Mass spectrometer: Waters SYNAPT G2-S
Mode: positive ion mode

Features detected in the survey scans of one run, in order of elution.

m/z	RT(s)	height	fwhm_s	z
157.102	384	7.2e2	66	-
263.163	389	1.1e3	46	-
481.203	392	1.3e3	69	-
163.113	392	1.2e3	32	-
187.112	392	1.2e3	29	-
128.062	392	9.2e2	70	-
365.193	392	8.8e2	61	-
307.152	392	6.5e2	81	-
233.079	392	6.3e2	25	-
109.101	397	1.2e3	66	-
261.148	397	8.8e2	89	-
193.122	401	1.4e3	41	-
245.154	401	1.1e3	50	-
247.169	401	8.6e2	45	-
329.158	401	7.3e2	37	-
175.112	404	9.2e2	54	-
173.133	409	1.1e3	81	-
177.128	409	1.1e3	57	-
349.198	409	8.2e2	33	-
414.269	409	6.6e2	45	-
335.183	409	5.6e2	50	-
319.189	413	1.4e3	24	-
165.090	413	1.2e3	25	-
309.166	413	9.8e2	33	-
537.264	413	9.1e2	24	-
521.270	413	9.0e2	22	-
347.184	413	8.7e2	29	-
443.224	418	6.3e2	28	-
201.956	418	5.0e2	37	-
249.185	421	7.4e2	57	-
199.148	421	5.4e2	28	-
287.100	421	4.9e2	60	-
377.229	426	6.8e2	48	-
379.243	429	9.9e2	32	-
325.162	429	9.1e2	25	-
192.138	429	3.1e2	28	-
261.130	429	2.8e2	28	-
175.148	433	1.1e3	81	-
215.180	433	9.2e2	28	-
308.205	433	4.5e2	28	-
293.209	433	2.9e2	31	-
297.184	433	2.9e2	23	-
140.993	438	5.6e2	104	-
231.175	438	3.0e2	25	-
419.240	441	6.6e2	23	-
249.148	441	6.2e2	20	-
343.172	441	5.5e2	16	-
515.223	441	5.3e2	16	-
395.241	441	2.3e2	31	-
419.201	446	1.1e3	13	-
301.179	446	7.9e2	28	-
519.255	446	7.4e2	21	-
469.240	446	6.2e2	23	-
128.062	446	3.5e2	20	-
109.969	446	2.2e2	31	-
531.252	449	9.7e2	20	-
537.302	454	1.2e3	20	-
419.165	454	5.8e2	20	-
149.024	454	5.8e2	20	-
101.965	454	4.2e2	84	-
182.058	454	3.5e2	23	-
112.967	454	3.3e2	87	-
231.137	454	2.6e2	28	-
351.254	457	7.0e2	24	-
179.106	457	6.9e2	20	-
143.981	457	5.4e2	52	-
110.071	457	1.8e2	39	-
277.176	461	5.8e2	41	-
181.072	461	4.9e2	87	-
215.890	461	3.9e2	100	-
295.187	461	2.6e2	36	-
102.955	466	7.3e2	107	-
343.186	466	1.8e2	20	-
184.887	469	8.0e2	79	-
619.305	469	3.6e2	16	-
301.166	469	1.8e2	23	-
663.334	469	1.6e2	20	-
293.171	474	5.6e2	31	-
464.281	474	3.4e2	36	-
182.961	477	1.9e2	44	-
258.279	482	1.1e3	12	-
285.203	482	6.9e2	51	-
143.959	482	6.1e2	67	-
345.202	482	5.4e2	24	-
333.204	482	3.0e2	44	-
280.098	482	2.9e2	52	-
245.151	485	3.5e2	31	-
145.955	485	3.2e2	43	-
116.962	485	2.8e2	36	-
119.957	485	2.4e2	56	-
351.213	489	9.7e2	20	-
259.167	489	7.7e2	15	-
429.233	489	1.7e2	36	-
229.068	493	2.0e2	24	-
325.197	497	5.8e2	16	-
249.184	497	5.8e2	40	-
119.088	497	3.1e2	51	-
301.161	497	2.8e2	28	-
100.013	497	2.1e2	69	-
385.177	502	1.1e3	32	-
301.139	502	1.0e3	28	-
436.344	502	8.9e2	21	-
321.204	502	8.3e2	16	-
137.964	502	3.4e2	80	-
166.098	502	2.3e2	36	-
262.114	502	1.9e2	25	-
564.317	505	1.2e3	13	-
165.991	505	7.2e2	97	-
534.970	505	6.7e2	16	-
329.207	505	5.3e2	15	-
243.884	505	3.7e2	79	-
291.194	505	3.3e2	43	-
135.970	505	1.8e2	80	-
101.012	505	1.7e2	40	-
614.356	510	1.4e3	23	-
311.127	510	5.1e2	20	-
211.108	510	4.9e2	20	-
133.932	510	3.5e2	52	-
116.973	510	3.1e2	84	-
263.198	513	1.0e3	20	-
126.960	513	8.0e2	84	-
218.108	513	2.9e2	23	-
293.209	517	5.8e2	45	-
383.309	521	5.3e2	32	-
263.238	521	4.7e2	20	-
383.183	521	4.6e2	23	-
142.985	521	3.8e2	40	-
195.119	521	3.1e2	32	-
441.225	525	6.2e2	20	-
473.306	525	6.2e2	21	-
399.249	525	4.5e2	25	-
277.214	530	1.2e3	20	-
100.511	530	7.2e2	37	-
235.206	530	4.3e2	69	-
603.342	533	1.4e3	21	-
551.325	533	1.1e3	33	-
581.327	533	6.0e2	36	-
319.224	533	5.8e2	23	-
543.982	533	4.5e2	20	-
738.938	538	1.3e3	20	-
716.924	538	1.3e3	23	-
561.395	538	9.7e2	12	-
508.383	538	7.8e2	17	-
174.091	538	6.7e2	48	-
349.235	538	6.1e2	33	-
453.289	538	5.9e2	49	-
221.115	538	3.2e2	45	-
167.987	538	2.6e2	104	-
672.396	541	1.4e3	12	-
343.223	541	6.8e2	35	-
531.348	541	5.7e2	49	-
305.156	541	4.7e2	217	-
243.884	541	3.5e2	28	-
140.996	541	3.3e2	52	-
108.068	541	2.3e2	32	-
634.453	545	1.2e3	17	-
482.313	545	8.3e2	17	-
132.056	545	2.9e2	117	-
141.068	545	2.3e2	50	-
321.240	550	1.3e3	35	-
227.127	550	2.5e2	73	-
541.118	553	4.9e2	25	-
536.164	553	4.7e2	40	-
220.111	558	6.8e2	105	-
557.092	558	6.7e2	33	1
118.065	558	5.0e2	93	-
263.236	558	3.6e2	21	-
236.167	562	9.1e2	110	-
357.240	562	6.6e2	24	-
621.273	562	4.1e2	45	-
357.149	562	2.3e2	28	-
545.403	566	8.6e2	25	-
622.467	566	8.4e2	25	-
407.276	566	7.2e2	17	-
575.407	566	6.5e2	32	-
229.068	566	5.6e2	48	-
283.263	566	5.2e2	20	-
491.296	566	5.2e2	20	-
391.280	566	3.5e2	20	-
429.247	566	3.4e2	28	-
180.102	566	3.2e2	24	-
360.243	570	1.3e3	154	-
691.489	570	1.1e3	12	-
351.251	570	1.1e3	15	-
663.463	570	7.7e2	37	-
156.042	570	6.0e2	93	-
284.818	570	5.6e2	60	-
497.393	570	4.7e2	24	-
280.098	570	3.8e2	73	-
402.358	570	3.5e2	68	-
635.412	570	3.2e2	20	-
195.088	570	2.8e2	40	-
469.315	573	1.3e3	12	-
199.181	573	1.3e3	238	-
268.850	573	1.0e3	88	-
647.466	573	9.6e2	15	-
359.105	573	9.3e2	28	-
379.113	573	5.9e2	20	-
447.101	573	4.9e2	15	-
691.504	573	4.8e2	45	-
242.848	573	4.7e2	82	-
338.340	573	4.6e2	32	-
221.075	573	4.3e2	42	-
114.092	573	4.3e2	60	-
341.136	573	4.0e2	15	-
665.521	573	3.7e2	20	-
533.218	573	3.7e2	156	-
114.066	578	1.1e3	82	-
339.250	578	1.0e3	28	-
449.198	578	8.0e2	32	-
366.140	578	6.3e2	133	-
241.177	578	6.1e2	20	-
664.512	578	4.7e2	15	-
251.125	578	4.1e2	93	-
362.763	578	3.9e2	28	-
495.329	578	3.8e2	40	-
420.888	578	3.5e2	32	-
346.788	578	3.1e2	57	-
166.084	582	9.9e2	101	-
705.508	582	8.1e2	12	-
353.206	582	5.5e2	21	-
388.851	582	3.8e2	105	-
136.048	582	3.6e2	98	-
284.331	582	2.9e2	48	-
347.131	587	4.8e2	21	-
369.261	587	3.5e2	35	-
185.889	587	3.5e2	109	-
665.298	587	3.5e2	61	-
160.097	587	3.1e2	35	-
163.123	587	2.7e2	25	-
375.250	587	2.4e2	45	-
201.073	590	1.4e3	245	-
383.276	590	1.4e3	20	-
174.128	590	1.2e3	253	-
609.359	590	1.1e3	25	-
216.837	590	9.4e2	85	-
250.178	590	7.8e2	52	-
285.204	590	7.7e2	164	-
226.159	590	6.4e2	48	-
353.265	590	5.7e2	37	-
258.821	590	4.8e2	52	-
608.785	590	4.5e2	81	-
368.775	590	4.3e2	28	-
472.812	590	4.2e2	93	-
262.114	590	4.1e2	28	-
394.299	590	2.5e2	32	-
339.157	590	2.4e2	68	-
589.427	595	1.3e3	15	-
718.834	595	6.2e2	72	-
216.129	595	5.8e2	56	-
178.122	595	5.4e2	45	-
152.022	595	3.9e2	121	-
488.782	595	3.6e2	64	-
152.082	595	3.6e2	196	-
540.798	595	3.4e2	100	-
284.814	595	3.2e2	32	-
240.002	595	2.8e2	20	-
252.876	598	1.1e3	77	-
336.837	598	1.0e3	77	-
320.863	598	8.8e2	81	-
289.126	598	7.7e2	153	-
637.385	598	6.4e2	41	-
221.164	598	4.1e2	15	-
218.920	598	4.0e2	61	-
509.340	598	3.6e2	15	-
404.826	598	3.1e2	65	-
187.126	602	1.3e3	238	-
213.146	602	1.1e3	253	-
239.089	602	6.5e2	92	-
111.092	602	6.4e2	57	-
352.811	602	5.6e2	45	-
168.113	602	3.7e2	192	-
181.095	602	3.3e2	53	-
360.362	602	3.3e2	73	-
724.776	602	3.0e2	32	-
174.091	602	2.8e2	28	-
145.105	602	2.7e2	40	-
191.129	602	2.7e2	48	-
719.526	607	8.2e2	20	-
441.298	607	7.3e2	68	-
317.137	607	6.9e2	35	-
201.111	607	5.2e2	144	-
359.202	607	5.0e2	73	-
313.237	607	4.6e2	23	-
148.112	607	4.4e2	253	-
350.251	607	3.5e2	20	-
338.109	607	3.4e2	81	-
167.119	607	3.1e2	71	-
185.115	610	7.8e2	245	-
285.131	610	6.0e2	125	-
255.121	610	5.3e2	101	-
229.105	610	4.7e2	77	-
128.954	610	4.4e2	126	-
277.105	610	4.1e2	80	-
398.240	610	4.1e2	81	-
556.770	610	4.0e2	45	-
427.209	610	4.0e2	48	-
313.163	610	3.6e2	33	-
232.170	610	3.6e2	36	-
114.894	610	3.1e2	45	-
556.858	610	3.0e2	65	-
299.107	610	2.9e2	36	-
194.131	610	2.8e2	36	-
291.153	610	2.3e2	36	-
332.331	615	1.2e3	225	1
401.209	615	1.1e3	16	-
420.883	615	6.6e2	73	-
382.315	615	6.2e2	229	-
182.058	615	6.0e2	98	-
421.234	615	5.8e2	49	-
284.824	615	4.2e2	88	-
291.157	615	3.2e2	48	-
174.102	615	2.6e2	51	-
284.295	618	1.1e3	16	-
566.886	618	8.9e2	56	-
666.820	618	7.1e2	48	-
301.139	618	7.0e2	36	-
489.191	618	4.1e2	28	-
153.113	618	3.6e2	61	-
184.112	618	2.8e2	40	-
271.115	618	2.7e2	60	-
331.209	623	1.0e3	76	-
780.147	623	8.3e2	36	1
702.860	623	6.5e2	73	-
304.299	623	5.1e2	230	-
478.833	623	4.7e2	81	-
329.156	623	3.9e2	60	-
258.138	623	3.6e2	23	-
577.247	623	3.3e2	48	-
347.131	623	3.3e2	101	-
448.885	623	3.1e2	41	-
708.806	623	3.0e2	71	-
551.635	623	3.0e2	20	-
190.110	623	2.7e2	73	-
188.130	623	2.0e2	25	-
262.180	626	4.8e2	56	-
318.124	626	4.6e2	228	-
329.192	626	4.4e2	53	-
456.840	626	3.0e2	41	-
221.074	626	2.9e2	33	-
624.849	626	2.8e2	41	-
154.098	626	2.5e2	56	-
261.131	630	1.4e3	240	-
200.863	630	1.2e3	45	-
495.308	630	4.8e2	20	-
157.084	630	4.6e2	297	-
313.234	630	4.5e2	96	-
134.097	630	3.3e2	48	-
138.092	630	2.9e2	185	-
752.780	630	2.8e2	28	-
371.203	630	1.8e2	36	-
650.845	635	9.2e2	48	-
779.148	635	8.1e2	48	-
530.846	635	7.1e2	28	-
758.219	635	7.0e2	32	1
524.864	635	6.2e2	25	-
151.087	635	4.9e2	134	-
136.087	635	4.7e2	260	-
100.076	635	4.0e2	45	-
770.848	635	3.8e2	76	-
137.071	635	3.7e2	141	-
745.588	635	3.4e2	40	-
443.295	635	3.2e2	36	-
335.219	635	2.4e2	61	-
281.172	635	2.1e2	32	-
259.115	638	5.7e2	76	-
366.137	638	4.9e2	25	-
302.078	638	4.7e2	128	-
280.097	638	3.7e2	49	-
380.898	638	3.1e2	92	-
126.078	638	3.1e2	35	-
677.470	638	3.0e2	68	-
284.330	638	2.9e2	23	-
401.217	638	2.0e2	23	-
224.029	643	7.1e2	125	-
216.127	643	5.1e2	53	-
421.228	643	3.7e2	41	-
164.143	643	3.6e2	200	-
353.101	643	2.4e2	33	-
230.248	646	1.2e3	233	-
150.103	646	8.2e2	176	-
691.491	646	5.9e2	56	-
385.291	646	4.7e2	68	-
771.610	646	4.0e2	20	-
192.138	646	3.9e2	53	-
295.153	646	3.0e2	23	-
127.087	646	2.6e2	28	-
221.115	646	2.4e2	48	-
143.959	646	2.0e2	41	-
405.172	651	9.5e2	182	-
270.978	651	4.7e2	129	-
180.113	651	3.4e2	220	-
165.139	651	2.7e2	120	-
668.619	651	2.5e2	33	-
803.647	651	2.2e2	36	-
733.544	651	2.1e2	28	-
271.188	655	9.7e2	233	-
121.040	655	5.1e2	133	-
787.586	655	4.9e2	36	-
201.109	655	3.9e2	93	-
